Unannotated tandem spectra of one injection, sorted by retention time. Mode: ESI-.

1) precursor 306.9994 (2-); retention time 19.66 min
{"m_z": [306.9994, 286.9922, 272.3655, 266.9852, 240.9891, 238.8835, 238.0054, 219.0096, 214.9263, 124.0640, 106.4114, 104.3960, 102.2210, 86.4564, 66.6125, 60.5793, 56.9254], "int": [100, 22, 2, 4, 5, 2, 3, 7, 4, 2, 2, 3, 2, 2, 2, 3, 2]}

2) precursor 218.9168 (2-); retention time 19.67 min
{"m_z": [202.8873, 201.8793, 201.8349, 198.9997, 198.9816, 184.8764, 175.0363, 174.9896, 172.8831, 170.9867, 166.8662, 161.8562, 160.8416, 158.8924, 129.8665, 128.8700, 127.8697, 61.9872], "int": [29, 27, 87, 21, 41, 24, 20, 100, 20, 17, 19, 25, 47, 20, 67, 29, 35, 33]}

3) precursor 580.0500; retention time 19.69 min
{"m_z": [580.0502, 560.0400, 559.0344, 540.0342, 491.0476, 367.0359, 101.0630, 63.9144], "int": [100, 2, 1, 1, 1, 8, 1, 1]}

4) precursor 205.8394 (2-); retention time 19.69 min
{"m_z": [216.4489, 216.4230, 205.8398, 174.8600, 162.9822, 161.8494, 160.8416, 157.8625, 125.8724, 123.8773, 122.8941, 118.9921], "int": [1, 2, 3, 1, 3, 27, 28, 26, 100, 2, 1, 1]}

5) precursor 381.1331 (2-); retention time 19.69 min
{"m_z": [381.1339, 360.9962, 340.9844, 301.6656, 240.0659, 219.0174, 208.0758, 154.0532, 125.9806, 99.8673, 96.9588, 82.5361, 65.0907, 60.5788, 51.3410], "int": [100, 5, 5, 3, 7, 12, 15, 8, 2, 2, 3, 2, 2, 3, 2]}

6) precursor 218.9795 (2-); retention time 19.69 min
{"m_z": [202.8869, 201.8790, 201.8342, 198.9995, 198.9820, 184.8760, 178.9927, 175.0367, 174.9894, 172.8832, 170.9863, 161.8566, 160.8419, 154.9920, 129.8665, 128.8696, 127.8694, 61.9871], "int": [39, 25, 89, 24, 29, 28, 20, 23, 100, 26, 28, 22, 54, 18, 73, 29, 25, 34]}

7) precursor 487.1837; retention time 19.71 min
{"m_z": [487.1833, 301.1136, 259.1069, 219.0284, 219.0056, 213.9554, 183.8335, 173.0581, 147.9104, 85.0397, 73.0397], "int": [61, 3, 100, 14, 4, 4, 4, 8, 3, 7, 70]}

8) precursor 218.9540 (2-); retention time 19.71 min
{"m_z": [202.8863, 201.8791, 201.8345, 198.9998, 198.9817, 184.8763, 175.0367, 174.9894, 172.8836, 170.9871, 160.8418, 159.8935, 129.8665, 128.8700, 127.8695, 61.9874], "int": [42, 35, 83, 20, 26, 25, 27, 100, 23, 24, 63, 19, 53, 24, 29, 38]}

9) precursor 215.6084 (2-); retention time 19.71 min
{"m_z": [219.1239, 194.9872, 182.8591, 170.8705, 157.8625, 126.8802, 125.8724, 122.8933, 61.9874], "int": [1, 2, 1, 4, 29, 6, 100, 2, 1]}

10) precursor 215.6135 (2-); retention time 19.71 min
{"m_z": [194.9876, 182.8602, 170.8704, 166.9919, 157.8625, 126.8803, 125.8724, 122.8935, 61.9874, 60.9379], "int": [2, 1, 3, 2, 29, 6, 100, 3, 1, 1]}

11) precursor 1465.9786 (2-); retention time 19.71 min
{"m_z": [1011.4343, 945.6733, 902.0248, 819.9509, 709.0631, 540.3544, 231.9222, 115.7290], "int": [39, 33, 41, 37, 100, 36, 34, 30]}

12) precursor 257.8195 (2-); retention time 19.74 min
{"m_z": [257.8196, 221.8425, 219.8454, 218.1738], "int": [2, 100, 48, 1]}

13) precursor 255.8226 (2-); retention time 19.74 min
{"m_z": [255.8231, 219.8455, 217.8501, 215.9588, 201.8352], "int": [2, 100, 2, 2, 2]}

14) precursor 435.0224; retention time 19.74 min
{"m_z": [435.0232, 415.0184, 347.0108, 327.0059, 307.0050, 215.2667, 174.9556], "int": [100, 2, 2, 2, 1, 6, 1]}

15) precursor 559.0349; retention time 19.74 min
{"m_z": [559.0360, 295.9847, 218.0742, 218.0473, 164.9337], "int": [100, 2, 7, 5, 2]}

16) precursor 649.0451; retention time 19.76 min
{"m_z": [649.0460, 629.0402, 580.0469, 521.0337, 435.0229, 412.2937, 387.0275, 347.0114, 213.0130, 198.2408, 60.9322], "int": [100, 3, 2, 1, 20, 1, 2, 1, 2, 1, 3]}

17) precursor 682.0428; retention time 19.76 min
{"m_z": [682.0427, 650.0551, 526.1832, 453.0342, 403.0375, 301.7062, 265.9309, 239.0115, 229.0101, 213.0145, 168.9573, 143.0106, 132.9213, 92.9952, 60.9298], "int": [53, 9, 4, 100, 5, 8, 5, 7, 5, 43, 5, 18, 4, 5, 11]}

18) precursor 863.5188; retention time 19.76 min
{"m_z": [701.7438, 553.3312, 324.1910, 301.7099, 213.0141, 189.8851, 60.9345, 60.9311], "int": [59, 37, 39, 80, 100, 37, 60, 83]}

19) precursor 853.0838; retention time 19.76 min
{"m_z": [853.0916, 744.5117, 487.2953, 218.1016, 217.0516, 187.1193], "int": [88, 20, 18, 100, 19, 16]}

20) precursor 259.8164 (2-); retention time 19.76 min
{"m_z": [259.8160, 244.8742, 223.8395, 221.8425, 218.0926, 217.8506, 203.8316, 199.0371, 59.0240], "int": [3, 1, 61, 100, 4, 2, 2, 1, 1]}

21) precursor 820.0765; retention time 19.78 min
{"m_z": [820.0777, 506.1422, 408.1293, 301.7093, 216.0036, 215.9776, 214.9640, 159.0608, 84.8938], "int": [83, 14, 15, 15, 100, 52, 14, 19, 13]}

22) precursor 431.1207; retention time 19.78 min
{"m_z": [431.1180, 411.0047, 390.9949, 231.1010, 231.0750, 231.0092, 216.0340, 216.0071, 215.9708, 199.0373, 187.0968, 173.0580, 171.0555, 148.9102, 143.0609, 143.0498, 123.9543, 94.1260, 93.9970, 75.0501, 57.0083], "int": [16, 13, 5, 5, 100, 8, 4, 7, 12, 69, 4, 40, 4, 2, 3, 3, 3, 2, 2, 3, 6]}

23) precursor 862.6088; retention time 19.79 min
{"m_z": [832.5939, 710.5283, 593.7235, 546.6283, 440.8028, 301.7130, 226.1507, 213.0147, 60.9403, 60.9373], "int": [30, 100, 31, 29, 27, 73, 30, 68, 38, 56]}

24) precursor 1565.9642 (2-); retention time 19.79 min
{"m_z": [1282.1517, 756.9194, 410.8682, 279.6200, 219.0262, 142.9922, 136.4443], "int": [31, 24, 21, 23, 100, 23, 19]}

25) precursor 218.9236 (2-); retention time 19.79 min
{"m_z": [202.8871, 201.8793, 201.8349, 199.0003, 198.9823, 184.8763, 174.9894, 172.8824, 170.9871, 161.8571, 160.8415, 129.8667, 128.8695, 127.8695, 61.9872], "int": [29, 29, 84, 16, 30, 31, 100, 21, 23, 19, 58, 78, 23, 44, 34]}

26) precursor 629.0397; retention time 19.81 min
{"m_z": [629.0396, 609.0265, 481.0060, 214.8145, 191.8476], "int": [100, 3, 2, 1, 2]}

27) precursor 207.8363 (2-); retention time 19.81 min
{"m_z": [219.1210, 207.8385, 176.8587, 163.9859, 163.8464, 162.9829, 162.8386, 161.8849, 159.8596, 157.8624, 127.8695, 125.8724, 119.9955, 118.9923], "int": [3, 6, 2, 3, 40, 2, 42, 1, 26, 14, 100, 54, 1, 1]}

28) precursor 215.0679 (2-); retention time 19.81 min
{"m_z": [219.1379, 215.0699, 197.1187, 195.0056, 194.9869, 186.8977, 182.8590, 175.0550, 170.8705, 166.9923, 159.0424, 157.8624, 153.1278, 128.9955, 126.8803, 125.8724, 122.8928, 80.9158, 78.9181, 61.9873, 60.5777], "int": [3, 3, 2, 1, 4, 3, 8, 1, 3, 3, 1, 28, 2, 1, 8, 100, 4, 1, 2, 1, 1]}

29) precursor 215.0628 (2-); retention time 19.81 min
{"m_z": [219.1156, 197.1186, 195.0053, 194.9872, 186.8971, 182.8593, 170.8700, 166.9920, 159.0421, 157.8625, 153.1277, 128.9939, 126.8802, 125.8724, 122.8931, 89.6426, 80.9156, 78.9180, 61.9871, 60.5771, 59.0129, 57.2213], "int": [4, 3, 2, 7, 4, 8, 4, 5, 2, 30, 2, 2, 8, 100, 5, 1, 2, 3, 1, 2, 1, 1]}

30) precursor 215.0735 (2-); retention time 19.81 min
{"m_z": [219.1241, 219.0995, 215.0703, 197.1181, 195.0052, 194.9872, 186.8977, 182.8588, 170.8705, 166.9918, 159.0417, 157.8625, 126.8800, 125.8725, 122.8934, 78.9180, 60.5747], "int": [2, 1, 1, 1, 1, 4, 2, 6, 5, 2, 2, 24, 7, 100, 5, 1, 1]}

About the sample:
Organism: Danio rerio
Mass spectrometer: Thermo Q Exactive HF-X Orbitrap
Study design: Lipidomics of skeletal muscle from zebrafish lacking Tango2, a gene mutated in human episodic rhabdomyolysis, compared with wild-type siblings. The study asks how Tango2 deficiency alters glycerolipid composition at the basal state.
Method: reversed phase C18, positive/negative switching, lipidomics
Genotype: tango2 mutant
Material: muscle
Time: 4 weeks
Sample: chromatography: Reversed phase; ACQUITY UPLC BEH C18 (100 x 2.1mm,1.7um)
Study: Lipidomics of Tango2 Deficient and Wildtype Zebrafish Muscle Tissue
